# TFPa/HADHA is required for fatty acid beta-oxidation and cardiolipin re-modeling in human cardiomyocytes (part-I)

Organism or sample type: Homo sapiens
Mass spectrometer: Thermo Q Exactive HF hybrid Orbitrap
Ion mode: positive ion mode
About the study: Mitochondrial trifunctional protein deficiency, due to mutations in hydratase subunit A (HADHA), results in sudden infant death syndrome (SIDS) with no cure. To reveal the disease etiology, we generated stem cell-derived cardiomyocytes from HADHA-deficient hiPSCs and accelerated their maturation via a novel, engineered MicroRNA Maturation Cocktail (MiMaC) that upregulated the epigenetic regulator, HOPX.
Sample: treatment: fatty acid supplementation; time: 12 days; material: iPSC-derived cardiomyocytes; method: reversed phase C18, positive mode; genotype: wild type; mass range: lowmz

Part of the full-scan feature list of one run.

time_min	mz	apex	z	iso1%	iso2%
11.12	577.5190	3.9e5	-	-	-
11.12	605.5503	3.8e5	-	-	-
11.12	961.8980	3.8e5	-	-	-
11.12	990.9336	3.5e5	-	-	-
11.12	226.4548	3.3e5	-	-	-
11.12	551.5035	2.9e5	-	-	-
11.12	219.9576	2.6e5	-	-	-
11.15	988.9265	1.6e6	1	70	-
11.15	933.8597	1.1e6	-	-	-
11.15	1014.9421	5.5e5	1	56	18
11.15	925.7617	4.2e5	1	74	-
11.15	935.8037	2.0e6	1	60	21
11.15	834.7910	1.2e6	1	63	-
11.15	860.8065	1.1e6	1	69	-
11.15	1000.9271	7.9e5	1	71	33
11.15	938.8536	5.8e5	1	75	35
11.15	960.8937	5.3e5	-	-	-
11.15	808.7750	4.6e5	1	56	-
11.15	946.8770	3.1e5	1	54	-
11.15	967.7464	2.5e5	-	-	-
11.15	886.7797	1.9e5	-	-	-
11.15	217.9696	1.8e5	-	-	-
11.16	192.1383	3.4e5	-	-	-
11.16	214.9529	1.7e5	-	-	-
11.18	839.7461	5.6e5	1	50	-
11.18	865.7612	4.3e5	1	65	-
11.18	196.1446	1.9e5	-	-	-
11.19	752.7489	5.1e5	1	50	-
11.19	891.7774	4.8e5	1	51	-
11.19	196.1591	1.7e5	-	-	-
11.21	696.6654	2.7e5	1	61	-
11.21	727.6365	1.1e6	1	58	17
11.21	149.0316	2.3e5	-	-	-
11.22	218.9197	2.6e5	-	-	-
11.23	214.1482	3.2e5	-	-	-
11.23	964.8688	1.8e5	1	72	-
11.24	843.7681	7.8e5	-	-	-
11.24	933.9046	6.2e5	-	-	-
11.24	881.8726	5.5e5	-	-	-
11.24	865.8340	5.0e5	-	-	-
11.24	793.7643	4.8e5	1	75	-
11.24	894.8837	4.5e5	-	-	-
11.24	577.5190	4.5e5	1	49	-
11.24	551.5034	4.1e5	1	40	-
11.24	820.7836	3.7e5	1	47	-
11.24	1027.9448	3.5e5	-	-	-
11.24	750.5586	2.5e5	-	-	-
11.25	816.7498	1.3e6	1	30	-
11.25	921.9032	6.1e5	1	37	-
11.25	265.1435	4.3e5	-	-	-
11.25	963.8255	3.5e5	-	-	-
11.25	565.5485	3.3e5	-	-	-
11.25	985.8901	2.4e5	-	-	-
11.25	130.1530	2.3e5	-	-	-
11.26	196.1590	1.8e5	-	-	-
11.26	748.6968	3.8e5	1	47	-
11.26	845.7957	3.4e5	1	67	-
11.26	866.8171	1.8e5	1	51	-
11.26	989.8414	1.7e5	-	-	-
11.26	339.2363	1.7e5	-	-	-
11.26	1028.9484	1.7e5	-	-	-
11.27	906.8848	2.0e6	1	58	21
11.27	983.8825	1.8e6	1	41	-
11.27	961.8194	1.4e6	1	63	-
11.27	564.5432	1.3e6	-	-	-
11.27	880.8692	9.9e5	-	-	-
11.27	920.9006	9.5e5	-	-	-
11.27	889.8394	8.5e5	1	47	19
11.27	589.5555	8.1e5	1	44	9
11.27	819.7806	6.9e5	-	-	-
11.27	987.8349	5.9e5	-	-	-
11.27	1026.9421	4.8e5	-	-	-
11.27	946.9164	4.4e5	1	76	17
11.27	539.5314	3.4e5	-	-	-
11.27	857.7356	3.0e5	1	64	-
11.27	1040.9568	2.7e5	1	93	-
11.27	892.8703	2.6e5	1	55	-
11.27	153.1386	2.6e5	-	-	-
11.27	844.7717	2.2e5	-	-	-
11.27	1052.9575	2.1e5	1	64	-
11.27	882.8757	2.0e5	-	-	-
11.28	492.4045	1.5e6	-	-	-
11.28	1008.8948	9.3e5	1	72	33
11.28	932.9008	7.5e5	-	-	-
11.28	895.8873	3.2e5	-	-	-
11.28	198.1767	2.7e5	-	-	-
11.28	934.9072	2.0e5	-	-	-
11.29	883.7510	2.0e5	-	-	-
11.29	382.2859	1.7e5	-	-	-
11.29	160.0228	5.0e5	-	-	-
11.29	1013.8505	2.9e5	-	-	-
11.29	892.8294	1.7e5	1	77	-
11.30	367.2673	2.0e6	-	-	-
11.30	888.8376	1.3e6	-	-	-
11.30	893.7925	5.2e5	1	70	-
11.30	988.8384	4.4e5	-	-	-
11.31	352.2482	1.2e6	-	-	-
11.31	132.1383	1.0e6	-	-	-
11.31	247.1666	3.6e5	-	-	-
11.31	130.1532	2.5e5	-	-	-
